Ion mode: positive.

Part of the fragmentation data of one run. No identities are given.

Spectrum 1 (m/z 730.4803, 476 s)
81.0733 (3), 97.0991 (3), 133.0856 (5), 153.0960 (4), 155.0970 (6), 167.0912 (4), 221.1388 (3), 225.1199 (4), 243.1438 (3), 670.9602 (5), 687.2442 (3), 728.0054 (6), 728.4914 (5), 730.4748 (100)

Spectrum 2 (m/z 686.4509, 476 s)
80.9492 (2), 89.0587 (6), 133.0838 (4), 177.1176 (2), 199.1232 (3), 287.0231 (2), 347.2663 (1), 347.3024 (2), 651.4664 (2), 660.3932 (2), 679.5919 (2), 683.9819 (4), 684.4776 (7), 686.4489 (100)

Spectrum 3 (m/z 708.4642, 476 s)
87.0448 (5), 89.0556 (2), 177.1146 (3), 219.1166 (3), 221.1366 (2), 237.1305 (2), 265.1699 (3), 377.2328 (2), 463.3327 (2), 538.3133 (2), 697.4644 (3), 705.9867 (8), 706.4905 (8), 708.4673 (100)

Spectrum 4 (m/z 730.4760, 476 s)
89.0623 (8), 192.1131 (4), 265.1664 (5), 308.2972 (5), 312.3029 (4), 630.4833 (6), 664.4382 (4), 686.4472 (5), 686.9528 (5), 722.4116 (5), 727.9973 (16), 728.4785 (9), 728.9727 (5), 730.4786 (100)

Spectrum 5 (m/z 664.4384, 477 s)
89.0608 (2), 133.0860 (3), 175.1481 (2), 177.1139 (4), 199.1301 (3), 221.1340 (4), 243.1512 (3), 265.1658 (2), 315.2273 (2), 538.3467 (2), 661.4866 (2), 661.9584 (15), 662.4570 (4), 664.4373 (100)

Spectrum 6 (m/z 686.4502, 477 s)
89.0565 (2), 158.9622 (2), 177.1086 (3), 195.1233 (2), 230.9955 (2), 254.1407 (2), 333.1899 (2), 429.2620 (2), 499.3330 (2), 561.3407 (3), 683.9781 (5), 684.4692 (3), 684.6025 (2), 686.4492 (100)

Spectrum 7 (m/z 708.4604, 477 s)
167.1125 (3), 265.1695 (5), 267.1604 (3), 269.1787 (3), 312.2492 (3), 411.3219 (3), 443.3403 (3), 607.3767 (3), 640.9697 (4), 642.9212 (3), 697.9682 (3), 705.9907 (8), 706.4905 (12), 708.4628 (100)

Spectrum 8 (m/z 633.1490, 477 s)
177.1125 (5), 225.0441 (7), 227.1254 (5), 254.1437 (6), 276.1540 (6), 284.0158 (5), 357.0726 (5), 358.2561 (6), 373.0921 (11), 447.1347 (7), 491.3475 (6), 501.3469 (5), 631.3925 (5), 633.1464 (100)

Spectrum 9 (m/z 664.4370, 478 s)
89.0600 (2), 133.0833 (4), 146.0893 (1), 168.1133 (2), 177.1088 (2), 178.1253 (1), 221.1397 (1), 356.7881 (1), 629.2049 (1), 643.5769 (1), 661.4076 (2), 661.9559 (7), 662.4616 (5), 664.4380 (100)

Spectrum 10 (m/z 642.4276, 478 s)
119.0906 (2), 133.0817 (2), 155.0181 (3), 155.0948 (2), 177.1137 (2), 221.1404 (2), 254.1414 (2), 386.3566 (2), 594.8553 (2), 632.4470 (3), 639.4217 (2), 639.8571 (2), 639.9328 (3), 642.4235 (100)

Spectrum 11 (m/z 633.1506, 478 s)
133.0865 (12), 210.1141 (11), 232.1301 (7), 265.1761 (9), 276.1583 (13), 299.0643 (10), 341.3352 (7), 345.2690 (7), 373.0900 (21), 374.1023 (10), 617.1315 (7), 628.0078 (9), 631.4854 (7), 633.1457 (100)

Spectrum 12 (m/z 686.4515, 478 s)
89.0595 (7), 133.0850 (5), 138.9874 (3), 162.9668 (5), 201.1669 (4), 209.0857 (3), 223.1487 (3), 235.0362 (3), 279.1735 (5), 353.7179 (3), 675.4554 (3), 677.6052 (4), 681.6038 (3), 686.4473 (100)

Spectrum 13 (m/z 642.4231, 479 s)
89.0610 (3), 99.1144 (1), 124.0861 (1), 166.0980 (2), 177.1140 (2), 178.1181 (2), 188.1025 (3), 239.0878 (1), 243.1539 (3), 253.2907 (2), 631.4567 (2), 639.9473 (7), 640.4512 (4), 642.4241 (100)

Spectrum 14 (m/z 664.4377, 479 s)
89.0581 (4), 127.0791 (2), 133.0861 (4), 175.1327 (2), 190.1231 (2), 207.0607 (3), 221.1905 (2), 333.0175 (2), 446.4727 (2), 483.3604 (2), 529.5253 (2), 621.3098 (2), 662.4658 (7), 664.4350 (100)

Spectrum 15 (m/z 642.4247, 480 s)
89.0623 (4), 309.1057 (2), 334.2721 (3), 385.3571 (2), 385.3946 (2), 413.3031 (3), 517.3332 (3), 631.4220 (2), 632.9305 (3), 639.4016 (2), 639.4454 (4), 639.9426 (5), 640.4444 (6), 642.4227 (100)

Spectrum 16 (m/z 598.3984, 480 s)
97.1035 (3), 142.9505 (2), 147.0936 (2), 232.1358 (3), 287.1840 (2), 341.3386 (2), 411.1472 (2), 457.0652 (2), 472.2801 (2), 511.0389 (2), 588.1396 (2), 595.9114 (3), 596.4141 (3), 598.3958 (100)

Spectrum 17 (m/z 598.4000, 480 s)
161.1175 (2), 177.1074 (2), 199.1285 (2), 221.1400 (3), 287.1737 (3), 336.2651 (2), 385.3636 (2), 426.4124 (2), 472.2861 (2), 587.4031 (2), 587.9128 (2), 595.9102 (2), 596.4274 (2), 598.3967 (100)

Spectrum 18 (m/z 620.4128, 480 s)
243.9400 (14), 246.9200 (13), 247.9325 (13), 287.9464 (9), 329.9577 (13), 331.9557 (18), 351.9600 (8), 393.9694 (12), 455.9851 (10), 475.9891 (8), 477.9878 (15), 540.0035 (39), 558.0115 (11), 620.4124 (100)

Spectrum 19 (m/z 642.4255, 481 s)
113.1320 (2), 117.0898 (2), 124.0777 (3), 146.0932 (3), 155.0983 (3), 188.1515 (2), 190.1150 (3), 208.9018 (2), 221.1334 (4), 545.3834 (3), 571.4653 (2), 609.8990 (2), 639.9429 (8), 642.4269 (100)

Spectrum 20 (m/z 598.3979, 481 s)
89.0604 (3), 90.0695 (1), 133.0849 (4), 142.0929 (1), 177.1112 (3), 210.1166 (3), 341.3524 (2), 450.2780 (1), 469.7838 (2), 588.4180 (2), 595.8801 (2), 595.9303 (2), 596.4162 (1), 598.3981 (100)

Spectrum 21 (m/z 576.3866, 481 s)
89.0534 (3), 133.0841 (6), 177.1092 (10), 187.0947 (2), 243.1516 (3), 277.1519 (2), 336.1915 (2), 411.1574 (2), 425.2457 (2), 499.4814 (2), 572.8829 (2), 573.4257 (3), 574.4045 (4), 576.3850 (100)

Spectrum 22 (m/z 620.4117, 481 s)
245.9368 (19), 247.9299 (14), 267.9403 (11), 289.9428 (13), 331.9546 (15), 351.9610 (13), 393.9707 (13), 413.9781 (15), 455.9890 (24), 475.9963 (12), 477.9861 (14), 540.0051 (40), 558.0179 (11), 620.4117 (100)

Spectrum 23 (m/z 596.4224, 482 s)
133.0910 (46), 177.1099 (100), 178.1118 (41), 199.1232 (34), 246.2073 (40), 297.2495 (42), 298.1667 (37), 356.2747 (39), 443.4080 (35), 446.3054 (35), 587.0942 (46), 587.4258 (31), 593.3553 (35), 593.6088 (42)

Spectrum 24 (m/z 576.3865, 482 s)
89.0611 (3), 133.0837 (1), 155.1019 (2), 168.1099 (2), 175.0956 (1), 177.0216 (2), 177.1176 (2), 188.1022 (2), 199.1263 (2), 221.1387 (1), 417.2375 (1), 538.8010 (1), 574.3984 (1), 576.3838 (100)

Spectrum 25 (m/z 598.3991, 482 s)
89.0567 (2), 118.9306 (1), 133.0859 (3), 161.1197 (2), 199.1198 (3), 243.1572 (1), 254.1312 (2), 421.2339 (2), 430.6603 (2), 439.2764 (2), 573.3599 (2), 587.8962 (3), 596.4117 (1), 598.3978 (100)

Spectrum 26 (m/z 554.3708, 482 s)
89.0662 (4), 102.0690 (2), 133.0867 (3), 146.0955 (2), 168.1111 (5), 177.1707 (3), 292.2200 (2), 429.7703 (2), 486.4971 (2), 508.7625 (2), 551.3368 (4), 551.3814 (4), 551.8319 (2), 554.3727 (100)

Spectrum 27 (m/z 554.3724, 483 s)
128.1506 (2), 133.0882 (7), 166.0899 (2), 177.0850 (2), 177.1149 (4), 188.1040 (2), 199.1293 (2), 250.0731 (2), 417.7323 (4), 550.2418 (2), 551.3922 (3), 551.8849 (3), 552.4045 (2), 554.3715 (100)

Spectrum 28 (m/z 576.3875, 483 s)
89.0573 (3), 146.0932 (2), 164.9157 (2), 200.8679 (2), 221.1367 (2), 329.9445 (2), 380.2746 (2), 402.8080 (2), 458.3007 (2), 546.9466 (2), 557.0411 (2), 573.9034 (4), 574.4115 (2), 576.3873 (100)

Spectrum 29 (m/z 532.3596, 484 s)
89.0593 (3), 125.0995 (3), 142.0837 (3), 155.0949 (4), 177.1106 (4), 254.2984 (3), 271.1024 (3), 334.2643 (3), 336.2554 (2), 364.0268 (2), 369.9961 (3), 395.2174 (2), 411.2306 (2), 532.3570 (100)

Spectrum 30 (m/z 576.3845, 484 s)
87.0443 (3), 89.0605 (2), 134.9978 (2), 155.0973 (4), 155.1779 (2), 221.1276 (2), 232.1279 (2), 261.1320 (2), 299.2617 (2), 405.1923 (2), 439.7413 (2), 573.4894 (2), 574.4101 (3), 576.3860 (100)

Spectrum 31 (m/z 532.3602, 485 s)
80.9406 (2), 89.0618 (8), 102.0705 (3), 120.0776 (3), 124.0787 (3), 188.1027 (2), 210.1160 (3), 245.1556 (3), 444.6747 (4), 445.3764 (3), 499.3169 (3), 522.3805 (2), 523.5224 (4), 532.3563 (100)

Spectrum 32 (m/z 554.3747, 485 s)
89.0588 (6), 149.0995 (3), 160.0976 (3), 166.0887 (2), 191.1709 (2), 197.1116 (2), 254.1407 (4), 279.2139 (2), 521.8692 (2), 527.9646 (2), 543.8842 (5), 551.4022 (3), 552.4078 (2), 554.3718 (100)

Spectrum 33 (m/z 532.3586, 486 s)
89.0598 (7), 102.0665 (2), 117.0919 (4), 133.0877 (3), 151.0779 (2), 197.2305 (3), 221.1389 (3), 351.1954 (3), 377.2142 (3), 475.4156 (3), 495.3222 (3), 522.3756 (3), 525.2970 (2), 532.3578 (100)

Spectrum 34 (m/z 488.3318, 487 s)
85.1060 (4), 107.0718 (4), 124.9381 (4), 133.0847 (5), 177.1172 (4), 210.1125 (5), 327.1848 (5), 351.2011 (5), 356.9631 (4), 403.1638 (4), 439.3267 (3), 488.3312 (100)

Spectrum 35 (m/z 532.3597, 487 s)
89.0599 (6), 90.0613 (5), 133.0855 (4), 144.0789 (5), 146.0933 (5), 177.1176 (7), 210.1098 (6), 221.1375 (5), 232.1324 (4), 393.0193 (4), 395.2278 (8), 440.8515 (4), 521.3582 (4), 532.3573 (100)

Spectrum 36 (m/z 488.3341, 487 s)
89.0598 (6), 102.0676 (2), 111.1047 (2), 124.0818 (2), 133.0894 (5), 164.1091 (2), 178.0961 (3), 190.9239 (2), 199.1228 (3), 210.1199 (2), 224.1278 (2), 251.0722 (2), 360.3274 (3), 488.3332 (100)

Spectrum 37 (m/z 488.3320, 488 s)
95.0860 (3), 113.1314 (2), 124.0839 (3), 133.0850 (2), 138.9146 (2), 155.0993 (3), 177.1214 (3), 319.1461 (3), 333.1929 (3), 351.1991 (3), 377.2203 (5), 437.2298 (3), 486.2710 (2), 488.3323 (100)

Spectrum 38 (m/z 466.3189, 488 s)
89.0588 (3), 135.0762 (4), 177.1095 (4), 188.0998 (5), 287.0868 (4), 289.1068 (3), 298.3096 (6), 309.1244 (4), 323.2589 (7), 325.2840 (5), 381.7952 (4), 411.3598 (4), 464.3365 (5), 466.3174 (100)

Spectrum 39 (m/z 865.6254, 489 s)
80.9597 (2), 82.9493 (2), 177.1092 (3), 240.8206 (2), 291.1215 (2), 323.1612 (2), 370.7298 (2), 516.9774 (2), 533.0735 (2), 563.2266 (2), 576.9968 (2), 644.5495 (2), 821.5408 (3), 865.6271 (100)

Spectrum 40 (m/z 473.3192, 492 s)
156.9945 (8), 249.0677 (29), 302.9893 (10), 305.1374 (38), 305.7144 (7), 351.2038 (9), 361.1964 (87), 361.3727 (7), 362.1952 (15), 417.2563 (43), 418.2622 (24), 470.3146 (8), 470.4697 (8), 473.3136 (100)

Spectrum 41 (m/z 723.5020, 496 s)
143.0822 (6), 190.8884 (6), 331.1667 (5), 332.9749 (6), 342.7689 (5), 425.3395 (5), 531.7094 (6), 534.8326 (5), 544.8566 (7), 652.6107 (7), 719.9810 (6), 720.9839 (11), 721.5291 (8), 723.5046 (100)

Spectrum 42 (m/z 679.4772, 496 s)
80.9491 (6), 175.9491 (6), 180.1028 (6), 182.0238 (7), 217.1046 (8), 227.0311 (6), 289.0246 (7), 362.9984 (6), 404.9213 (8), 451.3778 (12), 481.8126 (6), 546.6443 (6), 677.4589 (7), 679.4797 (100)

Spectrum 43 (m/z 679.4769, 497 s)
131.0710 (6), 175.0937 (9), 189.0405 (9), 194.1175 (7), 209.0890 (9), 221.8618 (6), 279.0962 (6), 455.3376 (7), 462.6710 (6), 482.4607 (8), 544.6482 (6), 623.5069 (10), 677.4515 (10), 679.4776 (100)

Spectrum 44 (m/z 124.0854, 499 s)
82.0656 (3), 83.0591 (4), 107.0597 (2), 115.9650 (2), 124.0867 (100)

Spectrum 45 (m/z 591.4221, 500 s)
90.0627 (7), 125.0117 (6), 197.1524 (5), 309.1063 (5), 310.3052 (18), 321.1267 (6), 397.3380 (6), 407.0872 (5), 411.3496 (5), 418.7184 (10), 425.2040 (6), 425.2743 (5), 591.4227 (100)

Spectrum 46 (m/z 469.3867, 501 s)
136.9644 (6), 145.0987 (8), 161.1343 (15), 166.0630 (5), 188.1085 (7), 203.0515 (6), 236.9957 (8), 284.8122 (6), 368.9425 (8), 413.3786 (6), 414.8142 (6), 431.2828 (6), 467.8406 (16), 469.3887 (100)

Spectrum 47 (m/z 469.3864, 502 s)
167.0743 (5), 181.1132 (8), 243.2797 (7), 284.8095 (8), 302.1202 (4), 311.1468 (4), 327.1988 (5), 340.7785 (4), 423.3924 (3), 424.7273 (5), 450.4348 (3), 469.3825 (100)

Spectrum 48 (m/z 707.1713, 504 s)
80.9479 (9), 119.9556 (8), 217.1049 (10), 225.0406 (12), 226.0934 (8), 259.0836 (8), 284.8210 (10), 328.9282 (9), 336.1270 (9), 355.0688 (12), 381.9902 (10), 431.0756 (10), 654.9222 (8), 707.1653 (100)

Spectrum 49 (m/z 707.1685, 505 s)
90.9762 (4), 139.0359 (3), 299.0731 (3), 300.0591 (6), 356.0772 (7), 372.0961 (8), 373.0994 (4), 374.0938 (5), 376.0728 (4), 431.0633 (3), 447.1172 (3), 448.1163 (8), 529.7159 (4), 707.1709 (100)

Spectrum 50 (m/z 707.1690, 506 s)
120.9897 (6), 123.1128 (6), 189.1034 (4), 203.0561 (4), 268.9906 (6), 270.9139 (5), 285.0064 (6), 313.1638 (6), 371.0977 (4), 372.1029 (6), 373.0766 (4), 379.9754 (5), 539.7169 (5), 707.1738 (100)

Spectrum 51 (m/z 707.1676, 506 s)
203.0567 (5), 218.1061 (5), 233.1515 (4), 286.0095 (4), 287.1046 (5), 300.0704 (4), 359.0281 (6), 361.0289 (5), 373.0940 (5), 444.9100 (4), 447.1173 (4), 702.0482 (5), 705.6594 (4), 707.1696 (100)

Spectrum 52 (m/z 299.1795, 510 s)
162.9051 (6), 180.9175 (8), 184.8693 (11), 184.8916 (9), 186.8873 (5), 299.1827 (100)

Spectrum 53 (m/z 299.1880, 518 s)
233.8983 (95), 251.9218 (95), 253.1844 (100)

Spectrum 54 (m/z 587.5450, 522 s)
80.9499 (10), 187.0750 (13), 225.1148 (8), 247.8890 (13), 251.0061 (10), 255.1982 (8), 302.8301 (8), 304.2713 (9), 319.2264 (8), 351.2418 (8), 441.3269 (9), 441.3597 (12), 477.0137 (8), 587.5500 (100)

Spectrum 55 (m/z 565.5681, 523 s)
279.7869 (5), 281.2888 (11), 282.2794 (57), 283.2826 (6), 299.3033 (13), 300.3133 (5), 309.2851 (4), 309.3291 (7), 310.3102 (45), 311.3134 (25), 327.3384 (15), 328.3398 (6), 563.3752 (5), 565.5693 (100)

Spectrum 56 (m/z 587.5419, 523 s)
90.9901 (10), 152.0858 (5), 158.9809 (6), 235.1148 (7), 249.1003 (7), 284.8043 (6), 285.8208 (4), 344.7790 (5), 356.8398 (6), 421.2041 (5), 485.0032 (5), 585.4267 (5), 585.4825 (4), 587.5447 (100)

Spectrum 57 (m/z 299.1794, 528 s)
83.0513 (7), 85.1000 (10), 115.9608 (9), 137.1341 (7), 184.8891 (6), 234.9773 (9), 242.1589 (6), 253.1792 (16), 269.9144 (5), 297.2139 (11), 299.1793 (100)

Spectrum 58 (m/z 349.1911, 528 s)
123.0358 (74), 158.0801 (100), 215.0109 (78), 227.0291 (100), 297.2545 (70), 305.1272 (74), 337.1238 (100), 347.1609 (74), 347.1902 (96)

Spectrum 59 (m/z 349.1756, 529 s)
181.9465 (100), 209.0704 (82), 265.0933 (67), 266.1186 (55), 334.2137 (49), 347.1432 (70), 347.1832 (94)

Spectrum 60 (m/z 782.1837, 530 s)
190.9081 (19), 226.9509 (14), 339.1260 (16), 342.7661 (13), 358.8226 (21), 400.7338 (17), 445.3248 (15), 453.7307 (13), 464.7090 (14), 613.3232 (14), 643.4982 (13), 688.6925 (18), 706.5461 (16), 782.1861 (100)

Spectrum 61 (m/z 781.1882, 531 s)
80.9502 (5), 190.9000 (4), 225.0535 (6), 268.1243 (4), 281.0522 (6), 300.0633 (5), 355.0699 (9), 371.0971 (4), 372.1021 (4), 429.1007 (4), 431.0917 (7), 447.1149 (8), 452.7354 (4), 781.1863 (100)

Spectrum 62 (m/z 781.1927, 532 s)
101.0706 (6), 193.0813 (10), 203.0607 (10), 266.9956 (5), 285.0206 (5), 337.1078 (5), 355.0584 (5), 358.9842 (6), 360.0316 (5), 372.0993 (5), 377.1980 (6), 609.8677 (5), 666.7128 (5), 781.1871 (100)

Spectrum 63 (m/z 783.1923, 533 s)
82.9411 (10), 224.0977 (16), 270.0017 (8), 309.1660 (9), 311.1353 (7), 354.1606 (8), 357.0611 (9), 392.2727 (11), 431.0121 (7), 484.2628 (9), 617.9193 (7), 741.2136 (10), 781.1866 (95), 783.1903 (100)

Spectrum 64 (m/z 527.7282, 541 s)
166.0491 (11), 190.9023 (100), 191.9029 (17), 210.9122 (5), 280.2009 (6), 331.0898 (7), 360.9979 (7), 450.7326 (6), 524.3109 (6), 525.3825 (9)

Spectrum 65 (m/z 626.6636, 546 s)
190.9026 (33), 208.9122 (13), 245.9386 (9), 248.9269 (8), 252.9289 (9), 351.9713 (9), 353.9613 (8), 456.9924 (11), 476.9955 (10), 541.0038 (12), 622.0306 (18), 623.0296 (100), 624.0346 (54), 625.0328 (17)

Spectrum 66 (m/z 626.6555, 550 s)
190.9016 (27), 245.9347 (8), 246.9283 (6), 267.9464 (7), 268.9340 (9), 352.9486 (6), 455.9865 (10), 456.9860 (6), 476.9960 (6), 478.9970 (6), 541.0099 (11), 623.0331 (100), 624.0334 (28), 625.0267 (9)

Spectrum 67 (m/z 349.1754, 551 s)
217.1208 (45), 253.1645 (70), 333.1682 (34), 347.1751 (100)

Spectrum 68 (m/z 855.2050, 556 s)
190.9034 (16), 192.0755 (11), 195.0932 (11), 223.0606 (17), 299.0588 (27), 352.8034 (11), 355.0735 (14), 358.0457 (12), 371.0950 (22), 372.1050 (13), 526.7353 (11), 536.4174 (11), 851.2593 (15), 855.2019 (100)

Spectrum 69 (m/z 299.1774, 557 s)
174.9908 (93), 184.8908 (71), 185.8869 (82), 239.1534 (64), 253.1697 (71), 258.2460 (71), 282.2859 (100), 297.1115 (71), 297.1740 (75)

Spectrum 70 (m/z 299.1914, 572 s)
129.9872 (57), 137.0396 (30), 177.1084 (25), 182.0694 (39), 184.8906 (46), 253.1767 (100)

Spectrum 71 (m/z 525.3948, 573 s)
188.9051 (13), 190.9009 (100), 191.8988 (17), 208.9153 (16), 238.8599 (7), 244.1803 (7), 257.9330 (7), 355.1856 (7), 361.0187 (7), 363.1802 (8), 394.2712 (7), 411.1994 (7), 458.2053 (8), 525.3958 (51)

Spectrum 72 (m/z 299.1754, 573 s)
133.0841 (93), 153.9389 (100), 163.1528 (61), 183.1232 (71), 184.8923 (96), 192.0332 (82), 218.1467 (61), 253.1910 (100), 254.1834 (61), 283.1300 (71)

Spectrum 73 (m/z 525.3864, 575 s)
173.0757 (11), 175.1122 (9), 190.9029 (100), 191.2385 (14), 191.9002 (24), 208.9114 (21), 235.0113 (8), 357.0550 (8), 358.8003 (9), 359.2148 (9), 498.6937 (8), 522.6085 (12), 523.5789 (9), 525.3939 (39)

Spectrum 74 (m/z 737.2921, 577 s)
123.0399 (5), 179.0489 (7), 203.0458 (10), 217.0465 (5), 233.0065 (6), 284.9457 (6), 458.2654 (8), 459.2599 (6), 567.0537 (7), 569.3843 (100), 570.3855 (35), 594.1375 (6), 677.9803 (7), 704.5948 (6)

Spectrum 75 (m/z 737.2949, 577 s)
173.0742 (8), 223.1038 (7), 284.8219 (6), 367.1490 (5), 397.0822 (5), 402.0023 (4), 404.9950 (7), 567.3531 (6), 569.3844 (100), 570.3859 (37), 571.3947 (13), 577.5377 (7), 690.8142 (5), 734.1743 (6)

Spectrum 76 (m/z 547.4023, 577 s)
113.1271 (8), 145.0982 (10), 193.0138 (48), 194.0130 (18), 194.9957 (7), 301.8145 (7), 305.1029 (15), 305.1365 (100), 306.1453 (25), 323.1470 (36), 381.1790 (8), 427.0396 (14), 544.3889 (8), 545.4296 (9)

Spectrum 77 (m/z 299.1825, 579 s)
80.9370 (7), 90.9779 (6), 97.1019 (9), 129.9861 (5), 133.0840 (7), 165.0881 (7), 173.1082 (7), 209.0838 (6), 232.0079 (7), 243.2036 (5), 253.1792 (10), 283.1862 (9), 284.2902 (5), 299.1833 (100)

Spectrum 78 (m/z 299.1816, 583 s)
149.0926 (10), 150.9553 (7), 172.0839 (4), 184.8839 (7), 207.8908 (6), 216.1221 (6), 217.1721 (8), 222.7479 (5), 265.9038 (6), 299.1841 (100)

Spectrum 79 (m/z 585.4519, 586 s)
80.9483 (20), 190.9004 (11), 229.0644 (5), 250.8678 (4), 259.1100 (6), 280.2613 (5), 282.2780 (5), 309.9691 (4), 310.3088 (5), 417.8973 (5), 418.7671 (4), 476.4015 (6), 537.9632 (5), 585.4490 (100)

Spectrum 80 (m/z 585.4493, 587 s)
80.9465 (3), 82.9475 (2), 189.0122 (3), 190.9066 (3), 190.9210 (3), 245.9017 (3), 248.8565 (8), 260.9370 (3), 319.0548 (3), 369.7899 (2), 391.2025 (2), 454.7672 (2), 529.3702 (4), 585.4479 (100)

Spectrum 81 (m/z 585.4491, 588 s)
80.9496 (5), 107.9710 (2), 190.9028 (2), 203.0516 (2), 213.0050 (2), 254.9227 (2), 271.1238 (2), 280.0420 (2), 300.9993 (2), 322.0897 (2), 345.7574 (2), 512.3863 (2), 547.0329 (2), 585.4494 (100)

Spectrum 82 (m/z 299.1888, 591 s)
80.9524 (24), 113.0608 (54), 135.0911 (35), 202.8944 (32), 246.9426 (31), 253.1668 (28), 257.1856 (30), 283.1704 (100)

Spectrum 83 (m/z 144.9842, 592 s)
114.9583 (3), 118.9847 (3), 121.9664 (100), 122.9740 (3), 123.9653 (5), 131.9585 (17), 135.9715 (3), 144.9820 (28)

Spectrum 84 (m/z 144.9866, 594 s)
121.9666 (100), 131.9628 (14)

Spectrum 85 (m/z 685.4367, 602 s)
685.3223 (1), 685.4368 (100)

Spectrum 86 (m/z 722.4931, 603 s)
327.0750 (5), 439.2073 (4), 440.2053 (2), 495.2664 (11), 496.2724 (3), 551.3340 (7), 552.3400 (3), 607.3931 (6), 608.3909 (5), 663.4587 (20), 664.4547 (4), 685.4371 (100), 686.4426 (35), 687.4500 (3)

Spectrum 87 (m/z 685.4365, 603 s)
685.3201 (1), 685.4352 (100)

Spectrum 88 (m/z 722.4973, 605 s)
327.0735 (3), 439.1975 (3), 495.2640 (6), 496.2738 (2), 551.3232 (4), 607.3942 (6), 607.4415 (2), 608.3860 (3), 663.4549 (15), 664.4597 (6), 685.4388 (100), 686.4409 (19), 686.5421 (2)

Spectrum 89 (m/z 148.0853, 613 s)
108.9157 (4), 120.9571 (8), 123.9644 (100), 133.9590 (23), 148.0871 (22)

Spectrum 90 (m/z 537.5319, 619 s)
185.8891 (5), 193.0818 (5), 197.9844 (6), 201.0156 (6), 281.2929 (40), 282.2802 (100), 283.2784 (17), 299.3050 (33), 304.1365 (6), 368.9935 (6), 489.8186 (11), 534.3605 (6), 535.3384 (7), 537.5340 (100)

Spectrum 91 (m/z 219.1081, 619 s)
123.0984 (30), 125.0816 (29), 171.9453 (23), 172.9666 (22), 184.9789 (30), 217.1057 (100)
